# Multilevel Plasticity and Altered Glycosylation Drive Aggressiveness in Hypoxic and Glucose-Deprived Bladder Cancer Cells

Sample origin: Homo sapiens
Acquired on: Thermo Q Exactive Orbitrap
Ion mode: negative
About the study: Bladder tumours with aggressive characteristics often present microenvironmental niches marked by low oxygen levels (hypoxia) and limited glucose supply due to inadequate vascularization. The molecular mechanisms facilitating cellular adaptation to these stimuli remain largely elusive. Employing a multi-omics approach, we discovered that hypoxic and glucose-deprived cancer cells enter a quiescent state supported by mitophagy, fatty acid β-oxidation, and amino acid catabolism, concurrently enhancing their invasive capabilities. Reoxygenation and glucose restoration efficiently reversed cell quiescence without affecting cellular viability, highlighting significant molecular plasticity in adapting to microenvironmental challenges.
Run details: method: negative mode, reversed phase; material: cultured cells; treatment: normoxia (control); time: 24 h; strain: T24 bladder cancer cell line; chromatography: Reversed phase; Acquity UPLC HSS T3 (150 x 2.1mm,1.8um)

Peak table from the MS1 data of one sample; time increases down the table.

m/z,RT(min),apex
489.280,13.23,4.7e4
110.007,13.23,4.6e4
146.973,13.26,1.5e5
133.051,13.26,6.6e4
144.987,13.28,5.9e4
118.011,13.28,5.4e4
146.918,13.28,4.5e4
297.281,13.30,1.2e5
146.959,13.30,1.0e5
150.030,13.30,6.0e4
182.982,13.30,4.5e4
146.955,13.32,1.9e5
112.978,13.32,1.1e5
134.885,13.32,1.1e5
133.015,13.32,9.2e4
182.974,13.32,8.6e4
125.920,13.32,6.7e4
248.952,13.32,6.4e4
146.016,13.32,5.7e4
820.566,13.32,5.1e4
850.563,13.32,5.1e4
124.034,13.32,5.0e4
144.997,13.32,4.9e4
116.934,13.34,1.1e5
118.008,13.34,9.8e4
135.935,13.34,7.3e4
185.058,13.34,4.5e4
116.920,13.37,5.3e5
135.031,13.37,3.7e5
108.019,13.37,3.0e5
96.019,13.37,1.4e5
162.866,13.37,8.6e4
135.953,13.37,8.2e4
509.329,13.37,7.7e4
115.913,13.37,7.3e4
876.580,13.37,5.3e4
135.043,13.37,4.8e4
107.919,13.37,4.8e4
426.969,13.37,4.7e4
172.958,13.37,4.4e4
164.021,13.39,3.9e5
156.991,13.39,7.7e4
115.927,13.39,6.4e4
188.032,13.39,6.3e4
170.010,13.39,5.0e4
328.989,13.41,4.3e5
522.324,13.41,3.7e5
505.335,13.41,1.3e5
323.297,13.41,1.2e5
182.985,13.41,1.0e5
116.934,13.41,9.6e4
148.906,13.43,3.6e5
146.021,13.43,1.4e5
146.977,13.43,1.3e5
145.002,13.43,1.1e5
112.992,13.43,9.2e4
134.904,13.43,8.4e4
158.987,13.43,8.0e4
183.004,13.43,7.8e4
179.032,13.45,2.5e5
495.305,13.45,7.8e4
144.985,13.45,5.6e4
459.329,13.45,5.0e4
136.026,13.48,5.1e5
133.015,13.48,1.0e5
146.004,13.48,7.0e4
200.955,13.48,5.6e4
116.923,13.48,5.4e4
230.140,13.48,5.1e4
387.328,13.50,1.5e5
146.960,13.50,7.5e4
182.982,13.50,4.7e4
448.275,13.52,1.8e5
172.002,13.52,6.0e4
230.987,13.52,5.4e4
199.049,13.52,4.4e4
796.553,13.57,5.6e4
124.991,13.59,6.7e5
349.243,13.59,1.7e5
819.522,13.59,1.3e5
224.060,13.59,9.7e4
273.021,13.59,5.7e4
599.323,13.61,2.0e5
241.073,13.61,1.1e5
118.932,13.61,6.6e4
156.991,13.61,6.2e4
790.565,13.63,4.8e4
221.013,13.65,4.7e4
135.044,13.68,5.3e4
313.080,13.72,5.5e4
248.081,13.74,4.9e5
146.960,13.74,8.2e4
189.040,13.74,4.5e4
212.979,13.77,5.6e4
146.016,13.79,5.7e4
146.004,13.83,7.9e4
156.991,13.83,6.8e4
297.244,13.83,6.1e4
391.227,13.83,6.1e4
185.155,13.83,4.9e4
294.983,13.83,4.4e4
148.906,13.85,3.2e5
95.975,13.88,1.3e5
127.926,13.88,9.9e4
137.046,13.88,4.5e4
511.306,13.90,1.4e5
128.996,13.90,1.4e5
133.015,13.90,9.5e4
625.519,13.90,5.7e4
212.093,13.90,5.3e4
136.942,13.90,4.8e4
131.990,13.90,4.5e4
165.041,13.92,1.0e5
733.526,13.92,7.8e4
716.530,13.92,5.9e4
209.969,13.97,7.3e4
135.044,13.97,5.4e4
146.019,13.99,5.6e4
255.089,14.01,5.7e4
116.933,14.03,8.5e4
169.928,14.03,6.2e4
148.906,14.08,4.0e5
146.971,14.08,6.3e4
128.996,14.10,1.6e5
146.960,14.10,9.2e4
146.974,14.10,6.0e4
621.440,14.14,9.7e4
460.765,14.14,7.4e4
423.280,14.14,6.0e4
116.933,14.19,8.2e4
146.005,14.19,7.9e4
759.543,14.23,4.6e4
148.906,14.28,3.7e5
128.996,14.30,1.6e5
156.991,14.30,7.2e4
200.033,14.30,5.2e4
135.044,14.30,5.1e4
127.000,14.30,4.7e4
463.285,14.32,2.9e5
859.529,14.32,1.4e5
700.504,14.32,8.7e4
141.937,14.32,7.7e4
863.562,14.32,4.5e4
146.016,14.37,5.7e4
464.288,14.41,7.9e4
133.015,14.43,8.1e4
111.937,14.43,4.9e4
311.297,14.48,6.2e5
396.274,14.48,5.5e4
187.013,14.52,4.4e5
158.987,14.52,4.4e4
158.870,14.55,2.3e5
116.933,14.55,1.0e5
103.003,14.55,7.2e4
131.071,14.55,4.6e4
146.971,14.57,7.8e4
146.019,14.57,5.5e4
128.996,14.59,1.8e5
148.906,14.61,4.1e5
225.796,14.61,7.0e4
156.991,14.61,5.1e4
146.006,14.63,7.9e4
145.086,14.63,4.6e4
379.359,14.63,4.4e4
146.959,14.66,8.5e4
267.814,14.66,4.5e4
133.015,14.68,9.1e4
377.274,14.70,7.9e4
188.021,14.72,5.6e4
169.026,14.72,5.2e4
117.055,14.72,4.9e4
135.044,14.72,4.9e4
156.991,14.77,5.6e4
169.087,14.79,5.0e4
103.039,14.79,4.5e4
134.035,14.81,4.7e4
888.571,14.84,1.0e5
827.567,14.84,6.6e4
135.044,14.84,4.9e4
227.974,14.84,4.7e4
727.531,14.86,6.1e5
804.579,14.86,5.5e5
884.541,14.86,5.4e5
725.516,14.86,3.5e5
702.519,14.86,3.2e5
861.554,14.86,2.4e5
118.926,14.86,2.4e5
746.516,14.86,1.3e5
84.008,14.86,1.1e5
806.585,14.86,8.5e4
742.542,14.86,7.6e4
843.555,14.86,6.6e4
909.554,14.86,5.4e4
138.943,14.86,4.4e4
835.538,14.88,1.5e5
116.025,14.88,4.9e4
764.527,14.90,7.9e4
463.311,14.90,6.3e4
460.765,14.90,5.6e4
855.506,14.90,5.2e4
363.328,14.93,3.5e5
739.490,14.93,7.5e4
723.502,14.93,7.2e4
156.991,14.93,5.8e4
826.564,14.95,1.3e5
215.010,14.95,5.2e4
848.588,14.99,5.1e4
722.500,15.02,1.5e5
647.468,15.02,5.2e4
832.604,15.02,4.7e4
169.877,15.02,4.4e4
146.971,15.08,7.1e4
728.535,15.10,2.9e5
703.522,15.10,8.7e4
133.015,15.10,8.1e4
749.518,15.10,7.7e4
820.566,15.10,5.5e4
146.017,15.10,5.3e4
805.583,15.13,3.1e5
264.969,15.13,2.0e5
833.522,15.13,1.8e5
699.500,15.13,1.8e5
805.491,15.13,1.0e5
268.006,15.13,8.8e4
852.580,15.13,8.6e4
156.990,15.13,5.1e4
779.565,15.13,5.0e4
716.527,15.13,4.4e4
807.505,15.15,7.2e4
135.044,15.15,5.9e4
248.081,15.15,5.6e4
160.868,15.17,2.0e5
217.098,15.19,6.3e4
116.933,15.22,1.2e5
867.544,15.22,6.3e4
806.494,15.22,4.9e4
906.620,15.24,2.6e5
923.610,15.24,1.2e5
896.591,15.24,1.2e5
860.614,15.24,6.2e4
279.234,15.26,1.5e5
187.097,15.26,5.4e4
148.025,15.26,4.6e4
116.894,15.26,4.4e4
117.924,15.26,4.4e4
159.975,15.28,2.4e5
156.991,15.31,5.0e4
168.002,15.33,5.6e4
199.049,15.33,4.5e4
370.996,15.33,4.5e4
128.009,15.33,4.5e4
569.455,15.35,2.5e5
132.923,15.35,2.3e5
121.943,15.35,1.4e5
117.918,15.35,1.3e5
185.033,15.35,7.5e4
542.437,15.35,7.4e4
340.213,15.35,7.3e4
745.507,15.35,7.2e4
765.503,15.35,7.2e4
169.928,15.35,5.5e4
134.899,15.35,4.8e4
767.519,15.35,4.8e4
167.877,15.35,4.8e4
157.011,15.35,4.6e4
211.049,15.37,2.4e5
127.025,15.37,1.5e5
160.935,15.37,1.2e5
881.523,15.37,8.1e4
136.898,15.37,5.8e4
719.490,15.37,5.5e4
144.923,15.40,2.9e5
269.249,15.40,4.8e4
146.016,15.40,4.6e4
119.946,15.42,3.9e5
113.925,15.42,1.9e5
155.021,15.42,1.4e5
174.002,15.42,1.3e5
253.218,15.42,8.0e4
407.258,15.42,6.2e4
248.081,15.42,5.4e4
773.537,15.44,9.6e4
323.222,15.44,7.7e4
477.327,15.44,6.4e4
145.050,15.44,6.4e4
351.253,15.44,6.2e4
882.526,15.44,5.6e4
137.024,15.44,4.4e4
750.531,15.46,1.1e5
109.015,15.46,7.4e4
161.058,15.46,6.6e4
389.344,15.46,5.9e4
83.024,15.51,7.0e5
126.904,15.51,6.0e5
97.011,15.51,3.9e5
134.047,15.51,1.9e5
118.965,15.53,7.2e5
310.793,15.53,7.2e5
439.888,15.53,7.0e5
186.929,15.53,6.8e5
246.937,15.53,6.2e5
591.841,15.53,6.2e5
159.869,15.53,6.0e5
175.951,15.53,5.9e5
246.849,15.53,5.5e5
179.903,15.53,4.4e5
236.044,15.53,4.3e5
138.019,15.53,4.1e5
164.947,15.53,3.9e5
116.985,15.53,3.8e5
130.965,15.53,3.5e5
135.912,15.53,3.5e5
244.807,15.53,2.3e5
246.805,15.53,1.9e5
181.899,15.53,1.9e5
328.904,15.53,1.8e5
260.917,15.53,1.2e5
89.940,15.55,7.1e5
465.821,15.55,6.8e5
653.812,15.55,6.5e5
305.911,15.55,5.8e5
203.906,15.55,5.3e5
558.827,15.55,5.2e5
157.123,15.55,5.1e5
278.821,15.55,4.7e5
263.878,15.55,4.6e5
219.176,15.55,4.5e5
532.812,15.55,4.1e5
470.841,15.55,3.9e5
206.922,15.55,3.9e5
464.824,15.55,3.9e5
222.899,15.55,3.6e5
161.948,15.55,3.5e5
601.797,15.55,3.4e5
648.793,15.55,3.2e5
539.826,15.55,3.2e5
474.861,15.55,2.7e5
620.797,15.55,2.6e5
324.881,15.55,2.5e5
505.815,15.55,2.5e5
669.785,15.55,2.4e5
194.924,15.55,2.2e5
182.921,15.55,2.0e5
422.886,15.55,1.9e5
152.035,15.55,1.7e5
241.218,15.55,1.6e5
166.051,15.55,1.3e5
292.892,15.57,7.2e5
316.859,15.57,6.7e5
255.234,15.57,5.8e5
100.903,15.57,5.7e5
428.868,15.57,5.6e5
156.929,15.57,5.6e5
110.942,15.57,5.4e5
206.951,15.57,5.3e5
174.893,15.57,4.8e5
200.920,15.57,4.6e5
375.856,15.57,4.1e5
142.896,15.57,3.8e5
108.935,15.57,3.6e5
136.871,15.57,3.5e5
187.839,15.57,3.4e5
196.885,15.57,3.3e5
208.948,15.57,3.3e5
328.882,15.57,3.0e5
602.794,15.57,3.0e5
306.830,15.57,2.5e5
310.865,15.57,2.4e5
129.091,15.57,2.1e5
392.897,15.57,1.8e5
227.202,15.57,1.7e5
90.933,15.57,1.5e5
223.799,15.57,1.5e5
80.974,15.57,1.3e5
221.801,15.57,1.2e5
235.960,15.59,7.1e5
534.806,15.59,6.4e5
336.860,15.59,6.4e5
110.984,15.59,4.0e5
460.805,15.59,3.9e5
204.957,15.59,3.7e5
115.076,15.59,3.7e5
540.823,15.59,3.3e5
344.902,15.59,3.0e5
256.921,15.59,2.7e5
155.026,15.59,2.6e5
318.856,15.59,2.5e5
100.953,15.59,2.4e5
174.962,15.59,2.3e5
137.035,15.59,2.2e5
204.944,15.59,2.0e5
101.060,15.59,1.9e5
460.840,15.59,1.7e5
324.909,15.59,1.6e5
92.919,15.59,1.5e5
444.841,15.59,1.5e5
358.974,15.59,1.3e5
344.958,15.59,1.2e5
364.852,15.59,1.2e5
191.923,15.59,1.0e5
